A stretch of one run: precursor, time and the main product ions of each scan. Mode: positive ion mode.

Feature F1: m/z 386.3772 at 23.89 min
57.0706 : 11; 61.0091 : 20; 72.0810 : 12; 75.0260 : 397; 76.0272 : 27; 77.0236 : 16; 87.0430 : 10; 88.0576 : 19; 102.0730 : 54; 104.0527 : 35; 105.0542 : 9; 106.0471 : 8; 111.1179 : 11; 116.0881 : 12; 120.0843 : 67; 122.0631 : 24; 269.2455 : 17; 342.3202 : 11; 386.3817 : 999

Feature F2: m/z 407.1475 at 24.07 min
81.0699 : 481; 103.1303 : 613; 135.0023 : 272; 138.0882 : 305; 155.0868 : 816; 209.1349 : 333; 225.1468 : 412; 232.9783 : 293; 256.0962 : 658; 276.1739 : 271; 289.1385 : 382; 294.1859 : 424; 295.1854 : 358; 346.3084 : 350; 361.3274 : 327; 364.2111 : 505; 366.1405 : 999; 366.2259 : 302; 367.1406 : 792; 367.2254 : 584; 370.1923 : 373; 373.2647 : 264

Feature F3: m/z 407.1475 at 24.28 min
71.0865 : 172; 89.0604 : 306; 135.0025 : 346; 148.9257 : 254; 154.1239 : 806; 232.9795 : 248; 242.9378 : 562; 251.1254 : 293; 252.1618 : 170; 253.1233 : 315; 254.1472 : 322; 268.2069 : 639; 282.1584 : 239; 337.2276 : 269; 361.2350 : 359; 363.1707 : 343; 366.1403 : 999; 367.1454 : 447; 368.3862 : 551; 381.2812 : 425; 389.1778 : 299; 389.2940 : 409

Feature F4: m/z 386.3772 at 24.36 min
59.0313 : 7; 61.0096 : 17; 72.0807 : 13; 75.0259 : 362; 76.0259 : 38; 77.0246 : 11; 89.0408 : 9; 93.0359 : 10; 102.0731 : 81; 103.0760 : 8; 104.0526 : 66; 116.0880 : 15; 120.0844 : 78; 121.0862 : 10; 122.0633 : 10; 132.0847 : 9; 269.2493 : 12; 386.3815 : 999

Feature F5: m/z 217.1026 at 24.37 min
57.0705 : 7; 82.9424 : 66; 107.0957 : 45; 113.0611 : 125; 121.0635 : 30; 148.1101 : 46; 163.1108 : 16; 164.0753 : 32; 170.1072 : 72; 176.1149 : 105; 189.1286 : 236; 201.0919 : 17; 203.1446 : 25; 205.1223 : 288; 217.1059 : 999

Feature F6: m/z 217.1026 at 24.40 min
55.9337 : 48; 67.0515 : 93; 71.0509 : 58; 81.0327 : 138; 82.9450 : 112; 96.9612 : 61; 109.0619 : 121; 124.1107 : 43; 133.0896 : 68; 134.0606 : 155; 135.1149 : 210; 137.0949 : 85; 150.0657 : 147; 163.0759 : 34; 173.1324 : 27; 178.1210 : 45; 179.1235 : 42; 188.0830 : 40; 217.1049 : 999

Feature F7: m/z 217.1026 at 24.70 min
55.0541 : 37; 55.9351 : 65; 75.0424 : 25; 93.0686 : 51; 96.9593 : 64; 105.0710 : 28; 107.9638 : 22; 122.9726 : 92; 124.9661 : 33; 131.0917 : 21; 135.9301 : 23; 161.1307 : 59; 171.1141 : 17; 176.0780 : 63; 176.1285 : 11; 177.0927 : 31; 179.1052 : 115; 202.1700 : 35; 204.1259 : 21; 204.9275 : 41; 205.1221 : 131; 217.1058 : 999

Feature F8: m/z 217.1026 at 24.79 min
80.9456 : 67; 92.0516 : 18; 107.0725 : 55; 114.9723 : 80; 119.0904 : 32; 130.0838 : 106; 135.0064 : 30; 146.0840 : 40; 149.0962 : 42; 150.1002 : 68; 173.0862 : 32; 177.0928 : 87; 178.1117 : 30; 179.1466 : 65; 187.1124 : 33; 191.1430 : 35; 203.1127 : 132; 203.1474 : 59; 217.1049 : 999

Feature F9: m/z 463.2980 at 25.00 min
84.0123 : 15; 86.0944 : 19; 107.9664 : 27; 112.0511 : 11; 122.0620 : 17; 123.9389 : 22; 153.0045 : 48; 156.0752 : 25; 235.1674 : 10; 235.2260 : 33; 245.1358 : 15; 261.2553 : 10; 261.7523 : 11; 269.1529 : 9; 337.1639 : 9; 357.1483 : 37; 357.1730 : 11; 401.2999 : 10; 403.3732 : 15; 418.2184 : 15; 425.2102 : 18; 463.3026 : 999

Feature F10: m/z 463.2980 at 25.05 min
58.0723 : 21; 101.0625 : 10; 135.0021 : 16; 153.0053 : 13; 156.0756 : 14; 167.1043 : 9; 171.0144 : 12; 174.9378 : 11; 186.0826 : 12; 212.9044 : 16; 263.0821 : 12; 299.0580 : 18; 304.2138 : 16; 357.1467 : 10; 358.1473 : 10; 383.1593 : 9; 385.1808 : 13; 385.2869 : 9; 390.3008 : 13; 417.2167 : 7; 425.2528 : 8; 463.3034 : 999

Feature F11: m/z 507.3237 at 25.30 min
59.0589 : 14; 85.0760 : 10; 89.0579 : 12; 90.9756 : 8; 200.1014 : 10; 216.9242 : 8; 217.1075 : 10; 226.9503 : 12; 255.1566 : 10; 275.0832 : 10; 304.1580 : 15; 329.0967 : 8; 371.1630 : 13; 380.0534 : 24; 383.1393 : 9; 386.3805 : 19; 392.2801 : 20; 421.2211 : 13; 448.2450 : 8; 465.0043 : 9; 467.2581 : 9; 507.3278 : 999

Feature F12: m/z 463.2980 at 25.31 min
71.0835 : 8; 97.1024 : 10; 107.9688 : 9; 110.0980 : 23; 127.0359 : 15; 134.9941 : 9; 142.8693 : 14; 153.0031 : 15; 156.0725 : 8; 178.1575 : 8; 186.0841 : 12; 214.1179 : 7; 265.1769 : 12; 273.1886 : 7; 357.1470 : 15; 378.1895 : 12; 406.3290 : 8; 422.2219 : 9; 424.3499 : 14; 425.1676 : 7; 425.2674 : 9; 463.3018 : 999

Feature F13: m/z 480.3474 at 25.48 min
116.0505 : 620; 145.1216 : 546; 163.1317 : 999; 209.0800 : 573; 217.0262 : 176; 243.9415 : 391; 252.0686 : 171; 259.0923 : 468; 261.1048 : 277; 285.0153 : 161; 298.0399 : 355; 327.9486 : 538; 349.2737 : 355; 357.1478 : 790; 371.1596 : 262; 372.1769 : 322; 383.1599 : 218; 409.4221 : 344; 417.2579 : 522; 437.3423 : 732; 442.1481 : 291; 464.2671 : 389

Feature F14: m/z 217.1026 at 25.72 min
79.0557 : 86; 84.0441 : 200; 88.0778 : 236; 96.9594 : 35; 97.0990 : 206; 97.9682 : 255; 99.0571 : 33; 185.0938 : 157; 191.1767 : 75; 205.1221 : 517; 217.1066 : 999

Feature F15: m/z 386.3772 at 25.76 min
72.0808 : 8; 75.0260 : 351; 76.0260 : 19; 77.0049 : 13; 77.0226 : 20; 88.0582 : 8; 93.0371 : 7; 102.0736 : 61; 104.0525 : 73; 120.0842 : 49; 122.0631 : 16; 386.3820 : 999

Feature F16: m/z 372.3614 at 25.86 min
75.0262 : 999; 76.0262 : 107; 77.0233 : 39; 88.0585 : 249; 89.0586 : 34; 90.0366 : 51; 93.0378 : 39; 106.0684 : 85; 107.0708 : 46; 108.0467 : 76; 110.0494 : 49; 125.0939 : 40; 155.1056 : 39; 199.1296 : 52; 255.2338 : 32; 291.1405 : 28; 298.3476 : 43; 302.2348 : 39; 326.3229 : 35; 346.3141 : 27; 354.3555 : 44; 372.3654 : 886

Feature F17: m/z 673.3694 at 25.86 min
165.0933 : 6; 171.1050 : 6; 261.1102 : 6; 284.2635 : 11; 298.1718 : 11; 341.2131 : 6; 403.9122 : 7; 409.1352 : 7; 448.1827 : 8; 594.4161 : 8; 673.3766 : 999

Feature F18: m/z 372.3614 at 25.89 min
58.0642 : 43; 61.0116 : 54; 75.0257 : 999; 76.0257 : 134; 81.0697 : 30; 88.0581 : 179; 90.0363 : 73; 91.0217 : 38; 93.0380 : 68; 102.0725 : 47; 106.0681 : 191; 107.0682 : 56; 107.0849 : 37; 108.0479 : 108; 135.0793 : 30; 155.1169 : 65; 246.1487 : 34; 247.0936 : 32; 299.3488 : 36; 354.3558 : 52; 355.3586 : 32; 372.3652 : 642

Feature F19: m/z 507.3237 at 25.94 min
74.0963 : 13; 86.0591 : 8; 95.0479 : 13; 109.1013 : 6; 132.1022 : 7; 133.0854 : 5; 171.9737 : 14; 183.0961 : 12; 195.0969 : 8; 233.0786 : 14; 261.1053 : 17; 321.2354 : 8; 355.1253 : 6; 359.1428 : 7; 421.2151 : 16; 465.3629 : 10; 466.3069 : 8; 469.3683 : 9; 507.3298 : 999

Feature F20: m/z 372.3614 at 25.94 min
59.0302 : 24; 62.0146 : 27; 73.0457 : 29; 75.0262 : 744; 76.0228 : 53; 77.0227 : 35; 88.0581 : 328; 89.0436 : 25; 90.0369 : 106; 93.0353 : 50; 100.1107 : 32; 102.0732 : 52; 106.0675 : 123; 108.0479 : 43; 120.0844 : 30; 241.9589 : 25; 255.2328 : 70; 283.2629 : 44; 298.3471 : 25; 300.3544 : 22; 356.3380 : 44; 372.3654 : 999

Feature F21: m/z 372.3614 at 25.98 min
61.0113 : 34; 75.0257 : 999; 76.0278 : 41; 85.1002 : 29; 88.0582 : 255; 90.0371 : 132; 90.0546 : 60; 93.0366 : 95; 102.0731 : 34; 106.0682 : 206; 108.0492 : 31; 110.0704 : 27; 139.0853 : 27; 153.1071 : 36; 171.1016 : 23; 221.0955 : 37; 255.2317 : 48; 283.2648 : 21; 298.3460 : 35; 333.1650 : 24; 354.3526 : 24; 372.3654 : 754

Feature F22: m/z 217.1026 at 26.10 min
62.9814 : 65; 83.0866 : 26; 105.0664 : 63; 107.0849 : 62; 137.0946 : 58; 146.0975 : 112; 159.0795 : 64; 160.1221 : 34; 163.0411 : 35; 165.1301 : 45; 190.0884 : 86; 190.1219 : 50; 191.1718 : 27; 205.1211 : 164; 206.1212 : 56; 217.1055 : 999

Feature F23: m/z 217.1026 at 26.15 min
57.0677 : 86; 61.0275 : 19; 69.0696 : 28; 72.0785 : 58; 107.0845 : 56; 121.1040 : 70; 149.0580 : 62; 158.0855 : 44; 178.1622 : 10; 205.1258 : 193; 205.1844 : 10; 206.1312 : 38; 217.1064 : 999

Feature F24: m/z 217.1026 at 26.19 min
57.0703 : 52; 82.9443 : 47; 96.9593 : 73; 129.0723 : 44; 149.0959 : 44; 161.0916 : 109; 165.0581 : 101; 172.1107 : 99; 173.1320 : 42; 178.1346 : 27; 200.1453 : 92; 204.1489 : 98; 217.1055 : 999

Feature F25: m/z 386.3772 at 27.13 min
61.0110 : 8; 72.0808 : 13; 75.0258 : 414; 76.0265 : 22; 77.0229 : 13; 88.0590 : 12; 90.0372 : 8; 93.0380 : 16; 102.0733 : 52; 104.0528 : 43; 106.0503 : 9; 120.0843 : 72; 122.0627 : 22; 386.3819 : 999

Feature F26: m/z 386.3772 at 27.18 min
75.0260 : 405; 76.0253 : 11; 77.0046 : 8; 77.0223 : 17; 93.0362 : 30; 102.0731 : 48; 104.0524 : 32; 105.0553 : 12; 106.0546 : 9; 120.0843 : 111; 121.0864 : 9; 122.0626 : 22; 386.3820 : 999

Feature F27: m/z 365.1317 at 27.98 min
58.0644 : 55; 72.0896 : 32; 75.0246 : 40; 83.0836 : 50; 101.0592 : 57; 116.9917 : 60; 127.0129 : 102; 145.0301 : 19; 155.0509 : 49; 155.0867 : 181; 243.0957 : 168; 244.1032 : 115; 245.1465 : 24; 245.2770 : 7; 265.1197 : 100; 365.1353 : 999

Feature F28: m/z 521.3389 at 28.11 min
69.0696 : 10; 70.0644 : 11; 73.0644 : 18; 85.1010 : 12; 89.0603 : 14; 113.1312 : 6; 124.8970 : 9; 127.0365 : 8; 189.1656 : 8; 230.1099 : 6; 259.1165 : 10; 361.3078 : 5; 423.2170 : 6; 521.3456 : 999

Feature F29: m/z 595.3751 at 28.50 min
89.0602 : 8; 121.0640 : 6; 139.0471 : 6; 155.0682 : 7; 185.1504 : 17; 243.1205 : 9; 279.2340 : 5; 537.2539 : 7; 595.3804 : 999

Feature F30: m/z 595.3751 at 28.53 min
89.0571 : 5; 107.9671 : 8; 133.0854 : 10; 155.0336 : 7; 185.0798 : 8; 213.2236 : 8; 274.1045 : 8; 374.2339 : 15; 510.2806 : 9; 595.3819 : 999

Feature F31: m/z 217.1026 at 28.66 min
70.0633 : 15; 95.0674 : 81; 120.0841 : 88; 135.0825 : 70; 147.0810 : 13; 159.0794 : 56; 161.1308 : 90; 169.1056 : 86; 177.1255 : 75; 188.1205 : 115; 205.1241 : 224; 217.1058 : 999

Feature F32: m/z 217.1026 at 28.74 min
81.0699 : 155; 93.0680 : 55; 109.0317 : 114; 121.0638 : 120; 123.0457 : 49; 136.0889 : 31; 159.0798 : 134; 164.1064 : 56; 164.1737 : 23; 178.1210 : 288; 204.1509 : 43; 205.1214 : 343; 217.1060 : 999

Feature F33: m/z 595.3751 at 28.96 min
73.0643 : 9; 89.0584 : 6; 185.1548 : 6; 186.0867 : 14; 186.1580 : 9; 199.0909 : 11; 255.0574 : 14; 309.2793 : 9; 321.1665 : 7; 349.2523 : 7; 358.2516 : 6; 393.0468 : 7; 410.2259 : 6; 423.2379 : 6; 461.1212 : 7; 471.3389 : 6; 509.2678 : 9; 510.2721 : 7; 534.2167 : 8; 570.0941 : 6; 579.4002 : 8; 595.3820 : 999

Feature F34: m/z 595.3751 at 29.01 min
91.0646 : 6; 185.1190 : 6; 185.1539 : 7; 223.1281 : 7; 248.0986 : 12; 271.1527 : 9; 509.2730 : 5; 556.2646 : 12; 595.3824 : 999

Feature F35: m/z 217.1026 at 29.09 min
61.9849 : 118; 147.0775 : 318; 163.1069 : 189; 192.1096 : 82; 202.1602 : 90; 203.1395 : 64; 204.9317 : 86; 205.1204 : 404; 217.1034 : 999

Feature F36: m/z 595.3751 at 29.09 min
73.0649 : 16; 133.0851 : 6; 185.1555 : 12; 188.9938 : 5; 214.1178 : 7; 219.1281 : 5; 306.1021 : 7; 363.1161 : 6; 441.3346 : 5; 516.4829 : 5; 568.3365 : 12; 595.3811 : 999

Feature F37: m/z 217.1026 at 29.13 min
67.0557 : 124; 135.0799 : 280; 139.0159 : 194; 145.1021 : 41; 160.0751 : 103; 163.0756 : 268; 164.1423 : 116; 203.1468 : 38; 204.1511 : 68; 205.1249 : 149; 217.1057 : 999

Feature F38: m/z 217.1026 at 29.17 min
68.9965 : 146; 69.0379 : 30; 81.0697 : 142; 98.8582 : 158; 98.8833 : 9; 130.0873 : 60; 133.0650 : 98; 162.1044 : 104; 163.0714 : 144; 163.1509 : 344; 173.0955 : 90; 175.0748 : 25; 178.1210 : 42; 188.1166 : 201; 205.1048 : 76; 217.1054 : 999

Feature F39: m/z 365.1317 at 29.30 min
73.0259 : 65; 100.0778 : 22; 101.0658 : 18; 105.0343 : 103; 155.0851 : 52; 156.1223 : 41; 231.0981 : 24; 232.9779 : 40; 243.0982 : 117; 255.0903 : 39; 273.7889 : 33; 279.1629 : 31; 297.1466 : 20; 309.0961 : 21; 323.3137 : 87; 323.3509 : 23; 324.3281 : 56; 324.3586 : 64; 326.3396 : 17; 327.1161 : 33; 327.2162 : 26; 365.1360 : 999

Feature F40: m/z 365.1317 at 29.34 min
57.0702 : 33; 57.0833 : 7; 105.0337 : 36; 150.0893 : 53; 177.0103 : 26; 197.9263 : 20; 201.1105 : 60; 223.0920 : 85; 231.0612 : 51; 232.9830 : 5; 239.0266 : 79; 243.0951 : 60; 244.0976 : 97; 294.0904 : 28; 321.1603 : 47; 323.1268 : 52; 327.2275 : 82; 330.3165 : 46; 365.1365 : 999

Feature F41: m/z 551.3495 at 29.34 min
153.0554 : 5; 185.1541 : 5; 186.0864 : 8; 199.0943 : 6; 259.0099 : 5; 298.3405 : 6; 551.3553 : 999

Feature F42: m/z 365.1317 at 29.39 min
81.0699 : 21; 89.0569 : 46; 126.0934 : 25; 183.0774 : 95; 186.0634 : 27; 231.0931 : 17; 240.0364 : 32; 243.1001 : 24; 244.1034 : 28; 347.1820 : 62; 350.1980 : 15; 365.1364 : 999

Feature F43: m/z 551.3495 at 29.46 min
127.0360 : 5; 239.1493 : 6; 419.2008 : 8; 425.2064 : 9; 465.2470 : 5; 551.3551 : 999

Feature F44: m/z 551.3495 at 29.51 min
155.0682 : 6; 271.1512 : 8; 551.3558 : 999

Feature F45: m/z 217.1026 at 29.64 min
59.0509 : 96; 93.0678 : 51; 151.0734 : 64; 165.1305 : 32; 174.0693 : 34; 178.1205 : 17; 189.1174 : 71; 203.1394 : 172; 204.9269 : 68; 205.1242 : 90; 217.1038 : 999

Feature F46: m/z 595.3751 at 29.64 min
69.0667 : 11; 83.0081 : 6; 142.0603 : 7; 214.1131 : 23; 313.1394 : 6; 316.1868 : 6; 317.1279 : 6; 429.0530 : 10; 438.1515 : 7; 455.3273 : 19; 462.2055 : 9; 557.2751 : 7; 592.2173 : 5; 595.3809 : 999

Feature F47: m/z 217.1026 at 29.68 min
88.0227 : 15; 137.0983 : 51; 178.1303 : 50; 191.1055 : 66; 205.1211 : 154; 217.1057 : 999

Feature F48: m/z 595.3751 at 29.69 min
100.0884 : 6; 111.0413 : 15; 142.9393 : 7; 171.1041 : 13; 186.0873 : 35; 200.1014 : 14; 227.2364 : 8; 259.1198 : 6; 262.1389 : 11; 266.9854 : 5; 271.1525 : 15; 375.9464 : 5; 469.2382 : 6; 531.2302 : 6; 592.6039 : 9; 592.6469 : 9; 595.3821 : 999

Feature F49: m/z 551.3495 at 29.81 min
89.0598 : 8; 156.0768 : 7; 199.0954 : 20; 269.0336 : 6; 281.9713 : 5; 309.0710 : 6; 551.3559 : 999

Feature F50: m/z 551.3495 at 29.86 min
127.0384 : 8; 261.1067 : 5; 507.4580 : 6; 511.3369 : 7; 551.3563 : 999

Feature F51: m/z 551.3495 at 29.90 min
111.0407 : 5; 271.1546 : 7; 551.3553 : 999

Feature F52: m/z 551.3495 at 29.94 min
89.0581 : 12; 155.0679 : 6; 287.1433 : 6; 465.2430 : 15; 551.3563 : 999

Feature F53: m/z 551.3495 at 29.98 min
196.1134 : 7; 299.3485 : 7; 551.3549 : 999

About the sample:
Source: Streptomyces sp.
Strain: CBMAI 2043
Material: mycelium
Medium: GYM
Data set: Endophytic Streptomyces sp. CBMAI 2043
